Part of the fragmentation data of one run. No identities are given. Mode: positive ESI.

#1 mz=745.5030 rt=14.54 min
745.504 / 100, 467.383 / 4, 467.152 / 3, 214.043 / 2, 482.035 / 2, 430.164 / 2, 520.862 / 2, 485.310 / 2, 699.428 / 2, 731.149 / 2

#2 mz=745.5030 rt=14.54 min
745.508 / 100, 493.702 / 3, 554.344 / 2, 468.322 / 2, 492.226 / 2, 664.658 / 2, 247.054 / 2, 615.740 / 2, 547.331 / 2

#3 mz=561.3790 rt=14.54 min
439.803 / 100, 431.260 / 85, 265.107 / 74, 443.211 / 67, 487.379 / 67

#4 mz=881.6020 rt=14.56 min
881.601 / 100, 786.569 / 14, 840.973 / 12, 104.114 / 9, 758.012 / 8, 677.433 / 7, 233.179 / 5, 797.376 / 5, 764.182 / 5, 799.939 / 4

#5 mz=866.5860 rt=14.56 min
866.592 / 100, 250.911 / 8, 590.399 / 8, 628.986 / 7, 826.094 / 6, 804.627 / 6, 458.158 / 5, 771.018 / 5, 423.763 / 5, 80.947 / 4

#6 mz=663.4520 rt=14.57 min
663.450 / 100, 608.412 / 41, 551.323 / 39, 342.141 / 30, 607.408 / 27, 322.708 / 26, 551.346 / 22, 368.305 / 21, 274.151 / 19, 605.568 / 19

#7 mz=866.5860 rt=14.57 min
866.586 / 100, 117.090 / 7, 696.888 / 7, 832.899 / 6, 845.785 / 6, 455.320 / 6, 717.930 / 6, 821.667 / 5, 173.112 / 5, 821.630 / 5

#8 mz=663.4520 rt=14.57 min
551.323 / 100, 442.140 / 84, 608.384 / 82, 113.112 / 40, 565.330 / 36, 552.322 / 29, 607.376 / 29, 291.128 / 25, 496.262 / 25, 628.393 / 25

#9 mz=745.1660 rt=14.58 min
745.172 / 100, 611.930 / 4, 692.278 / 4, 702.966 / 3, 137.079 / 3, 159.140 / 2, 717.488 / 2, 195.004 / 2, 547.330 / 2, 705.518 / 2

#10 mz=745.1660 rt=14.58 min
745.175 / 100, 728.749 / 4, 677.481 / 3, 405.100 / 1, 581.537 / 1, 738.175 / 1, 489.350 / 1, 409.267 / 1, 700.817 / 1

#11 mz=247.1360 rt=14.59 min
124.085 / 100, 124.092 / 94, 148.091 / 27, 191.011 / 10, 141.013 / 10, 107.068 / 9, 141.006 / 8, 165.113 / 7, 149.087 / 5, 201.033 / 5

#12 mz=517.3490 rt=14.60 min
517.353 / 100, 301.149 / 41, 315.124 / 24, 364.188 / 16, 401.146 / 16, 393.948 / 12, 135.087 / 12, 281.060 / 11, 300.106 / 10, 345.172 / 10

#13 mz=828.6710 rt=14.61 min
828.680 / 100, 677.682 / 15, 374.233 / 14, 728.500 / 13, 812.533 / 12, 814.098 / 12, 553.266 / 9, 660.436 / 9, 95.090 / 9, 693.418 / 8

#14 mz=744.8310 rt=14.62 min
744.837 / 100, 420.927 / 5, 526.352 / 5, 690.703 / 4, 320.238 / 4, 649.537 / 3, 704.630 / 3, 342.211 / 3, 419.223 / 3, 465.967 / 3

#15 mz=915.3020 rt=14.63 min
601.385 / 100, 785.630 / 97, 730.652 / 93, 594.501 / 90, 704.534 / 90, 746.622 / 86, 555.875 / 76, 775.467 / 72, 879.678 / 72, 910.720 / 69

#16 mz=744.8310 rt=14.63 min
744.840 / 100, 380.884 / 5, 405.228 / 4, 351.722 / 4, 313.690 / 3, 133.081 / 3, 674.480 / 3, 158.015 / 3, 621.406 / 3, 293.171 / 2

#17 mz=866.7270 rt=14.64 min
852.828 / 100, 807.043 / 90, 59.051 / 73, 520.363 / 73, 851.373 / 73, 866.721 / 73, 313.067 / 60, 780.895 / 60, 782.428 / 60

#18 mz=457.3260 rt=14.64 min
259.946 / 100, 223.103 / 86, 448.704 / 75, 319.145 / 71, 299.044 / 64

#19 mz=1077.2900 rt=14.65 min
993.640 / 100, 775.993 / 92, 913.597 / 84, 448.120 / 66, 905.635 / 66, 630.052 / 61, 377.190 / 55, 388.265 / 55, 423.042 / 55, 686.328 / 55

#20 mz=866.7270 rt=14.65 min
636.916 / 100, 764.535 / 58, 551.478 / 50, 67.012 / 48, 430.347 / 44, 175.134 / 40, 735.736 / 40, 866.729 / 40, 221.189 / 38, 736.860 / 38

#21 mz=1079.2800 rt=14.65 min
1079.268 / 100, 432.095 / 8, 812.066 / 3, 935.315 / 3, 858.041 / 3, 728.703 / 3, 753.866 / 3, 694.494 / 2, 452.904 / 2

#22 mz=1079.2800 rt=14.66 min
874.073 / 100, 779.489 / 93, 273.101 / 89, 435.105 / 85, 692.214 / 74, 998.937 / 74, 293.150 / 67, 356.927 / 67

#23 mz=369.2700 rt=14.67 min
162.110 / 100, 247.132 / 100, 193.127 / 93, 306.102 / 89, 177.976 / 70, 69.068 / 44, 328.960 / 44, 369.272 / 43, 352.306 / 43, 310.134 / 41

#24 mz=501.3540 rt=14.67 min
494.470 / 100, 208.131 / 53, 266.093 / 51, 142.944 / 49, 460.376 / 47, 135.083 / 45, 167.055 / 39, 341.930 / 39, 165.014 / 37, 295.183 / 37

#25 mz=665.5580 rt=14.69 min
665.565 / 100, 133.088 / 10, 563.384 / 7, 313.206 / 5, 488.821 / 5, 157.116 / 5, 534.193 / 5, 583.956 / 4, 448.545 / 4, 620.414 / 4

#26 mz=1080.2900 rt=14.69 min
1080.278 / 100, 1030.110 / 4, 931.157 / 3, 529.427 / 3, 748.953 / 3, 831.953 / 3, 124.087 / 3, 770.549 / 3, 1074.030 / 3, 555.495 / 3

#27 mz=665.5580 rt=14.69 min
538.303 / 100, 584.953 / 60, 625.458 / 56, 621.449 / 47, 647.772 / 40, 412.917 / 37, 585.387 / 37, 389.248 / 32, 472.986 / 31, 64.974 / 29

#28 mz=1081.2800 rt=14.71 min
1081.268 / 100, 853.156 / 13, 522.066 / 6, 852.237 / 6, 865.029 / 5, 786.541 / 3, 1040.967 / 3, 1060.945 / 3, 273.139 / 3, 618.974 / 3

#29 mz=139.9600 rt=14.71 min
100.077 / 100, 98.986 / 17, 80.977 / 11, 67.041 / 6

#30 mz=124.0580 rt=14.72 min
83.060 / 100, 66.031 / 32, 53.041 / 23, 84.066 / 19, 77.040 / 17, 107.067 / 16, 66.037 / 13, 81.055 / 13, 107.060 / 13

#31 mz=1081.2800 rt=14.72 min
1081.268 / 100, 764.033 / 11, 764.164 / 6, 235.050 / 5, 359.060 / 4, 1039.958 / 3, 981.612 / 3, 571.178 / 3, 866.603 / 3, 1036.670 / 3

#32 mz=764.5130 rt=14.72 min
764.521 / 100, 343.026 / 3, 252.175 / 3, 740.896 / 3, 480.280 / 3, 628.426 / 3, 312.053 / 2, 621.838 / 2, 345.972 / 2, 607.395 / 2

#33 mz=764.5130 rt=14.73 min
764.520 / 100, 623.245 / 5, 618.608 / 4, 580.537 / 4, 293.152 / 3, 484.980 / 3, 643.373 / 3, 507.349 / 3, 352.232 / 3, 600.439 / 3

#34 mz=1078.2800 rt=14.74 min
1078.265 / 100, 357.069 / 2, 1027.383 / 1, 1058.190 / 1, 498.521 / 1, 1063.855 / 1, 521.175 / 1, 950.336 / 1, 539.844 / 1, 1039.421 / 1

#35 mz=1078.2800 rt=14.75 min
1078.265 / 100, 935.024 / 1, 908.709 / 1, 1070.927 / 1, 1019.981 / 1, 357.051 / 1, 507.120 / 1, 431.079 / 1, 679.580 / 1, 282.053 / 1

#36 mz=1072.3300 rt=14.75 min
371.103 / 100, 355.078 / 41, 445.120 / 36, 429.085 / 33, 371.119 / 26, 503.126 / 24, 222.097 / 20, 281.063 / 20, 355.061 / 17, 372.114 / 16

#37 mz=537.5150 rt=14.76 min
282.281 / 100, 281.297 / 56, 299.314 / 51, 299.301 / 34, 300.308 / 23, 283.288 / 22, 271.270 / 9, 497.309 / 8, 354.993 / 5, 371.165 / 4

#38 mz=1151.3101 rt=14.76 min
1151.294 / 100, 1056.148 / 28, 521.132 / 23, 841.878 / 15, 423.310 / 14, 736.465 / 14, 357.075 / 13, 431.078 / 12, 764.518 / 12, 918.055 / 12

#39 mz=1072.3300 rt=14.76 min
371.107 / 100, 445.124 / 85, 355.075 / 46, 429.085 / 40, 371.093 / 38, 446.136 / 27, 281.061 / 21, 446.115 / 17, 223.058 / 14, 429.072 / 13

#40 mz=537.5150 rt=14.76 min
282.278 / 100, 299.304 / 55, 281.297 / 36, 283.287 / 16, 282.305 / 15, 254.257 / 12, 299.320 / 10, 281.285 / 9, 123.950 / 6, 462.364 / 6

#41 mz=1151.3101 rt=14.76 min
430.094 / 100, 688.975 / 45, 317.086 / 39, 233.039 / 38, 330.012 / 38, 751.875 / 38, 559.516 / 34, 654.282 / 34, 959.001 / 31, 432.085 / 30

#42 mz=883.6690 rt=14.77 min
883.665 / 100, 721.336 / 12, 804.806 / 11, 701.477 / 8, 817.591 / 8, 497.333 / 6, 841.627 / 6, 369.377 / 5, 739.474 / 5

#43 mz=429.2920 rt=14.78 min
104.115 / 100, 309.065 / 86, 429.288 / 78, 356.926 / 59, 261.143 / 57, 229.149 / 48, 389.189 / 48, 100.074 / 43, 261.127 / 43

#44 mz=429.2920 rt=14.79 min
390.809 / 100, 263.131 / 52, 315.160 / 50, 427.758 / 43, 233.075 / 32, 283.143 / 32, 320.889 / 32, 388.220 / 32

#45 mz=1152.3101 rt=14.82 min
1069.891 / 100, 872.571 / 92, 867.609 / 64, 862.909 / 61, 877.935 / 58, 283.200 / 56, 809.806 / 56, 1147.385 / 53

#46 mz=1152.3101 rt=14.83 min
1130.579 / 100, 745.857 / 96, 829.895 / 86, 1111.959 / 82, 1118.271 / 79, 374.092 / 64

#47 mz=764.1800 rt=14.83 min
764.181 / 100, 588.401 / 3, 708.007 / 3, 527.258 / 3, 518.104 / 3, 546.456 / 3, 233.167 / 2, 309.908 / 2, 670.769 / 2, 656.441 / 2

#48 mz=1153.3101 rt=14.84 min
1153.327 / 100, 787.245 / 14, 805.538 / 14, 1023.891 / 11, 659.922 / 10, 785.167 / 9, 374.099 / 8, 446.128 / 8, 687.917 / 8, 154.099 / 8

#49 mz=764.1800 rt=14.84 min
764.187 / 100, 724.264 / 3, 696.466 / 2, 718.443 / 2, 242.187 / 2, 597.328 / 2, 433.424 / 1, 549.103 / 1, 555.367 / 1, 510.865 / 1

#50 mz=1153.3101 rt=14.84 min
874.716 / 100, 897.727 / 100, 1056.647 / 100, 1113.251 / 90

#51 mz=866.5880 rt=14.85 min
866.590 / 100, 748.567 / 5, 853.591 / 4, 328.986 / 4, 139.076 / 4, 729.894 / 4, 406.010 / 3, 732.529 / 3, 782.921 / 3

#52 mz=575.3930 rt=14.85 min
256.966 / 100, 243.022 / 52, 508.184 / 50, 420.862 / 38, 476.942 / 38, 531.279 / 38, 563.404 / 38, 465.207 / 35

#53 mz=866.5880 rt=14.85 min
866.588 / 100, 418.301 / 10, 427.297 / 6, 673.507 / 6, 775.438 / 4, 849.426 / 4, 683.812 / 4, 778.076 / 4

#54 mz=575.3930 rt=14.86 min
161.024 / 100, 231.132 / 85, 361.350 / 73, 564.370 / 64, 134.984 / 61, 419.209 / 61, 117.086 / 55, 529.281 / 55

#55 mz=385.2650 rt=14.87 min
251.192 / 100, 102.013 / 92, 165.094 / 92, 259.121 / 77, 317.144 / 77, 355.195 / 77, 241.092 / 73

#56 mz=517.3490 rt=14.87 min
517.349 / 100, 281.059 / 29, 434.956 / 20, 477.040 / 20, 347.149 / 19, 471.310 / 17, 474.234 / 17, 160.122 / 17, 231.096 / 15, 463.507 / 14

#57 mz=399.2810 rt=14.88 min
399.278 / 100, 381.212 / 82, 131.068 / 60, 270.066 / 46, 96.017 / 43, 197.096 / 38, 228.127 / 34, 391.655 / 34, 217.120 / 31, 242.137 / 31

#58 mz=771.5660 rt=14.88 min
750.010 / 100, 348.807 / 72, 133.106 / 70, 683.431 / 64, 715.245 / 62, 729.561 / 60, 157.127 / 55, 534.981 / 53, 593.363 / 51, 495.311 / 49

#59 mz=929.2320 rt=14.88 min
929.236 / 100, 878.907 / 7, 238.165 / 5, 888.991 / 5, 908.858 / 5, 790.237 / 5, 806.916 / 4, 107.973 / 4, 779.392 / 3, 885.694 / 3

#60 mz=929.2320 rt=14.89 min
929.220 / 100, 655.182 / 3, 912.080 / 3, 599.507 / 3, 104.106 / 3, 562.373 / 3, 310.139 / 2, 267.198 / 2, 754.958 / 2, 373.109 / 2

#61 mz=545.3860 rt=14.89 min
524.839 / 100, 104.111 / 60, 183.960 / 58, 501.241 / 50, 298.723 / 46, 463.173 / 46, 333.175 / 40, 517.320 / 40, 464.958 / 38, 500.290 / 38

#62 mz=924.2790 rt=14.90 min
371.114 / 100, 429.091 / 94, 355.071 / 87, 445.124 / 77, 371.097 / 45, 446.109 / 34, 429.113 / 25, 372.101 / 24, 281.048 / 23, 446.126 / 18

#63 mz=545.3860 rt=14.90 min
545.383 / 100, 337.135 / 13, 345.123 / 13, 433.861 / 13, 517.305 / 13, 149.132 / 12, 487.051 / 11, 454.250 / 10, 349.180 / 10, 500.288 / 10

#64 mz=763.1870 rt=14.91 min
763.182 / 100, 484.571 / 10, 554.376 / 7, 371.240 / 6, 425.265 / 5, 311.288 / 5, 467.308 / 4, 700.500 / 4, 344.022 / 4, 749.022 / 4

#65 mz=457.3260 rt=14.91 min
283.270 / 100, 427.913 / 70, 217.078 / 55, 103.989 / 53, 349.347 / 51, 313.135 / 45, 232.973 / 43, 203.029 / 40, 206.886 / 40

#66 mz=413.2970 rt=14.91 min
413.300 / 100, 373.237 / 63, 179.074 / 31, 169.070 / 16, 372.160 / 16, 245.140 / 14, 299.131 / 14, 324.988 / 14, 110.105 / 13, 134.051 / 13

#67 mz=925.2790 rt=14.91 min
371.100 / 100, 355.070 / 81, 372.108 / 62, 373.100 / 56, 429.089 / 46, 445.119 / 32, 430.106 / 29, 430.086 / 27, 281.063 / 26, 281.045 / 23

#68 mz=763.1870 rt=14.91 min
763.187 / 100, 282.058 / 25, 342.729 / 11, 516.857 / 11, 149.068 / 9, 438.281 / 9, 594.005 / 7, 432.092 / 7, 507.109 / 7, 394.055 / 7

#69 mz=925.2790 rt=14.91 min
371.103 / 100, 355.070 / 38, 372.103 / 34, 430.091 / 33, 429.090 / 30, 446.116 / 23, 445.124 / 21, 447.120 / 19, 431.095 / 17, 373.101 / 15

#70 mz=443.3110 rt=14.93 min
189.060 / 100, 223.072 / 73, 372.171 / 73, 406.351 / 66, 423.264 / 63, 259.096 / 59, 301.142 / 59, 324.976 / 59, 386.309 / 54, 295.056 / 51

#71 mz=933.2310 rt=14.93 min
933.223 / 100, 609.048 / 3, 624.518 / 2, 489.395 / 1, 853.326 / 1, 849.573 / 1, 570.394 / 1, 675.932 / 1, 917.134 / 1, 709.309 / 1

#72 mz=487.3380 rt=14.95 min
159.078 / 100, 317.205 / 91, 188.109 / 78

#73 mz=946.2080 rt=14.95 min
946.217 / 100, 781.210 / 22, 906.974 / 7, 208.142 / 6, 864.920 / 5, 934.887 / 5, 476.419 / 5, 786.502 / 5, 928.113 / 5, 928.915 / 4

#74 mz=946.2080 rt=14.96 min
946.208 / 100, 667.491 / 10, 669.677 / 6, 215.146 / 5, 628.696 / 5, 898.901 / 4, 580.902 / 4, 908.853 / 4, 602.909 / 4, 764.239 / 3

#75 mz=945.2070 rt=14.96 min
945.198 / 100, 802.932 / 6, 311.833 / 6, 658.409 / 5, 430.935 / 5, 387.821 / 4, 791.263 / 4, 715.589 / 4, 280.739 / 3, 873.312 / 3

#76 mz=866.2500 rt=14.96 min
866.259 / 100, 415.162 / 27, 690.660 / 26, 498.981 / 23, 829.620 / 22, 442.889 / 15, 125.073 / 13, 604.423 / 13, 764.846 / 13, 327.992 / 12

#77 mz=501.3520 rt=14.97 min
331.150 / 100, 295.183 / 83, 152.069 / 71, 315.169 / 71, 277.162 / 69, 365.116 / 69, 131.043 / 63, 381.347 / 63, 483.268 / 60, 145.990 / 57

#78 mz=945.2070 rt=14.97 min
945.220 / 100, 607.388 / 11, 687.007 / 7, 465.032 / 7, 855.235 / 7, 910.659 / 5, 927.414 / 5, 678.985 / 5, 786.739 / 5

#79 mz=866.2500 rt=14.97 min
866.245 / 100, 823.803 / 39, 449.326 / 27, 655.445 / 24, 579.556 / 20, 455.808 / 18, 696.053 / 17, 498.334 / 14, 651.084 / 14, 694.419 / 14

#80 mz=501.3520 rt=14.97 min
460.974 / 100, 232.071 / 69, 295.157 / 43, 403.045 / 39, 277.195 / 34, 295.171 / 34, 269.177 / 33

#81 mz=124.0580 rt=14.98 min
83.058 / 100, 107.066 / 40, 109.080 / 34, 82.068 / 18, 94.067 / 10, 77.037 / 9, 91.050 / 9, 66.024 / 8

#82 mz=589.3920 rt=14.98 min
589.392 / 100, 123.931 / 5, 488.927 / 4, 477.279 / 4, 279.119 / 4, 573.416 / 4, 281.210 / 3, 516.276 / 3

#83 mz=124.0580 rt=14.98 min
107.062 / 100, 108.069 / 44, 83.057 / 42, 83.063 / 42, 77.041 / 25, 109.078 / 25, 95.062 / 20, 80.059 / 19

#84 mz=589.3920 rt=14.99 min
589.393 / 100, 261.119 / 8, 289.131 / 6, 475.301 / 6, 293.179 / 6, 574.703 / 6, 173.030 / 5, 160.011 / 5, 341.187 / 5, 259.094 / 4

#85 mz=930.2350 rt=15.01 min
701.396 / 100, 244.168 / 96, 902.621 / 72, 581.883 / 67, 764.505 / 63, 692.587 / 61, 623.406 / 54, 619.417 / 52, 761.481 / 52, 446.104 / 50

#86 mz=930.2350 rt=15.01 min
930.231 / 100, 779.769 / 18, 667.477 / 11, 117.100 / 11, 265.188 / 7, 156.094 / 6, 705.020 / 6, 742.920 / 5, 680.955 / 5, 534.340 / 4

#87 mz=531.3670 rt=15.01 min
531.370 / 100, 304.154 / 10, 426.686 / 9, 261.189 / 9, 329.136 / 9, 423.106 / 8, 205.151 / 8, 286.977 / 7, 317.084 / 7, 485.313 / 6

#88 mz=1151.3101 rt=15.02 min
267.008 / 100, 355.086 / 100, 605.390 / 98, 445.112 / 93, 297.120 / 88, 431.100 / 81, 594.928 / 81, 235.083 / 67, 1059.184 / 62, 356.074 / 60

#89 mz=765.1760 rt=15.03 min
765.181 / 100, 260.944 / 4, 237.997 / 3, 576.983 / 3, 285.063 / 3, 666.958 / 3, 683.479 / 2, 742.498 / 2, 612.417 / 2, 676.216 / 2

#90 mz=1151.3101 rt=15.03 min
373.092 / 100, 425.107 / 98, 447.153 / 55, 432.096 / 49, 1116.298 / 49, 323.180 / 47, 790.448 / 44, 1147.714 / 44, 591.371 / 42, 371.098 / 38

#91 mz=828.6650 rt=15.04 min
828.663 / 100, 584.404 / 6, 782.542 / 6, 424.209 / 5, 487.688 / 5, 591.193 / 5, 561.284 / 5, 595.222 / 5, 692.851 / 4, 825.535 / 4

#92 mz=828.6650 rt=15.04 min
828.665 / 100, 428.813 / 5, 782.513 / 5, 562.893 / 5, 753.987 / 4, 798.985 / 4, 541.921 / 4, 573.413 / 4, 658.971 / 4, 629.865 / 4

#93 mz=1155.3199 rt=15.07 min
1127.008 / 100, 504.060 / 96, 766.970 / 87

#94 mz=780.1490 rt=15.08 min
780.152 / 100, 206.147 / 25, 727.697 / 12, 357.198 / 8, 295.135 / 8, 738.961 / 7, 390.216 / 6, 679.443 / 6, 654.957 / 6, 337.105 / 6

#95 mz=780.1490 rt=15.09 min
780.142 / 100, 117.096 / 24, 542.860 / 23, 575.359 / 21, 297.057 / 20, 743.631 / 19, 352.020 / 18, 390.275 / 18, 552.013 / 15, 627.456 / 15

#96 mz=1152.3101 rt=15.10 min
744.516 / 100, 536.903 / 67, 754.762 / 67, 375.097 / 59, 457.188 / 56, 446.137 / 51, 974.363 / 51, 1000.341 / 51, 360.048 / 49, 928.380 / 49

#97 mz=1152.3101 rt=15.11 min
1106.415 / 100, 1067.878 / 56, 283.041 / 49, 710.571 / 49, 1079.088 / 47, 1117.276 / 44, 273.110 / 42, 372.113 / 42, 1096.917 / 42

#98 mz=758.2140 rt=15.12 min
281.052 / 100, 429.090 / 46, 503.103 / 43, 355.070 / 25, 503.120 / 23, 504.104 / 22, 282.056 / 17, 415.038 / 15, 221.083 / 13, 758.216 / 12

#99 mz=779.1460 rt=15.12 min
779.157 / 100, 330.723 / 45, 140.150 / 24, 739.587 / 18, 192.154 / 16, 407.223 / 15, 528.936 / 14, 738.936 / 14, 400.113 / 13, 609.281 / 12

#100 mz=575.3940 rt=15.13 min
337.141 / 100, 335.200 / 74, 216.997 / 56, 366.108 / 54, 151.097 / 46, 346.231 / 46, 573.342 / 46

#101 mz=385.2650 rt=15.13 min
239.176 / 100, 385.261 / 99, 179.112 / 95, 349.203 / 67, 367.145 / 45, 301.205 / 44, 325.996 / 42, 160.993 / 39, 301.104 / 39, 269.044 / 36

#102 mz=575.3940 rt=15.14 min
544.258 / 100, 369.309 / 84, 101.073 / 62, 162.117 / 47, 459.276 / 40, 459.530 / 40, 548.541 / 40, 270.238 / 38, 355.072 / 35, 177.091 / 33

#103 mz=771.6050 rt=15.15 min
771.611 / 100, 385.231 / 4, 395.008 / 4, 257.079 / 3, 577.515 / 3, 325.216 / 3, 737.511 / 3, 173.132 / 3, 766.216 / 3, 415.995 / 3

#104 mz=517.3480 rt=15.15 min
100.119 / 100, 306.129 / 60, 246.979 / 51, 484.073 / 51, 500.295 / 51, 90.976 / 49, 107.970 / 49, 289.146 / 43, 264.919 / 40, 235.054 / 34

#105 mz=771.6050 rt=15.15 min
771.616 / 100, 516.973 / 5, 627.856 / 5, 752.957 / 4, 395.975 / 4, 117.099 / 4, 251.178 / 4, 325.312 / 4, 419.937 / 3, 730.982 / 3

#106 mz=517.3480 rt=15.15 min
251.037 / 100, 289.091 / 37, 225.008 / 34, 271.070 / 33, 281.050 / 33, 225.051 / 32, 457.319 / 29, 349.212 / 27, 87.050 / 26, 443.300 / 25

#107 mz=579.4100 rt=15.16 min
208.958 / 100, 525.001 / 93, 411.092 / 78, 217.080 / 67

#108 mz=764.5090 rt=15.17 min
764.519 / 100, 704.959 / 2, 656.969 / 2, 746.625 / 2, 594.272 / 2, 396.946 / 2, 639.775 / 1, 223.880 / 1, 427.838 / 1, 167.152 / 1

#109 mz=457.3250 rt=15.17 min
182.065 / 100, 287.167 / 58, 382.234 / 49, 296.166 / 32, 373.140 / 32, 261.130 / 28, 171.006 / 27, 276.123 / 27, 289.129 / 27, 446.716 / 27

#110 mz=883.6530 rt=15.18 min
883.648 / 100, 266.851 / 17, 332.732 / 13, 123.043 / 9, 622.459 / 8, 677.435 / 8, 778.770 / 8, 498.415 / 8, 271.168 / 7, 703.212 / 7

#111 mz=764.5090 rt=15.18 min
764.517 / 100, 750.983 / 4, 605.427 / 4, 545.833 / 3, 284.054 / 3, 708.250 / 3, 492.299 / 3, 523.130 / 2, 722.284 / 2, 389.231 / 2

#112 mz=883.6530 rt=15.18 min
349.913 / 100, 680.445 / 78, 355.160 / 74, 737.482 / 56, 797.560 / 30, 615.226 / 29, 844.557 / 28, 547.547 / 27, 87.044 / 26, 735.499 / 26

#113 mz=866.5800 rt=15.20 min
866.590 / 100, 866.570 / 30, 505.834 / 5, 596.114 / 4, 526.384 / 4, 367.042 / 4, 786.921 / 4

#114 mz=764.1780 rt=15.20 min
764.188 / 100, 250.910 / 4, 461.282 / 4, 59.052 / 4, 283.046 / 3, 509.106 / 3, 102.061 / 3, 506.920 / 2, 629.665 / 2, 759.158 / 2

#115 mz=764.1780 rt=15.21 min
764.187 / 100, 640.948 / 2, 674.023 / 2, 656.875 / 1, 628.173 / 1, 509.103 / 1, 209.031 / 1, 434.924 / 1, 605.472 / 1, 628.452 / 1

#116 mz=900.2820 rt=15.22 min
900.276 / 100, 818.952 / 22, 764.532 / 21, 615.807 / 16, 861.857 / 16, 788.042 / 15, 886.579 / 13, 461.114 / 12, 312.326 / 11, 498.058 / 11

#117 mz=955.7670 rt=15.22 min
955.760 / 100, 903.848 / 6, 216.946 / 4, 393.225 / 4, 901.275 / 4, 670.528 / 3, 234.148 / 3, 342.981 / 3, 846.495 / 3, 941.967 / 3

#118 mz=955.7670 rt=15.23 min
955.754 / 100, 811.610 / 5, 215.151 / 5, 539.147 / 4, 805.034 / 3, 871.322 / 3, 417.183 / 3, 764.517 / 3

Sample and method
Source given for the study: cover crops
Preparation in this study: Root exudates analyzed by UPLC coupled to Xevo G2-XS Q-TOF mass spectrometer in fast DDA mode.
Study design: Root exudates of about 19 cover crop species were profiled by untapped LC-MS/MS in data-dependent acquisition mode. Each species has about three replicates, alongside pooled QC and blank samples. The design supports comparing exudate profiles between species.
Material: root exudate
Data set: CoverCrop RootExudates LCMS/MS DDA
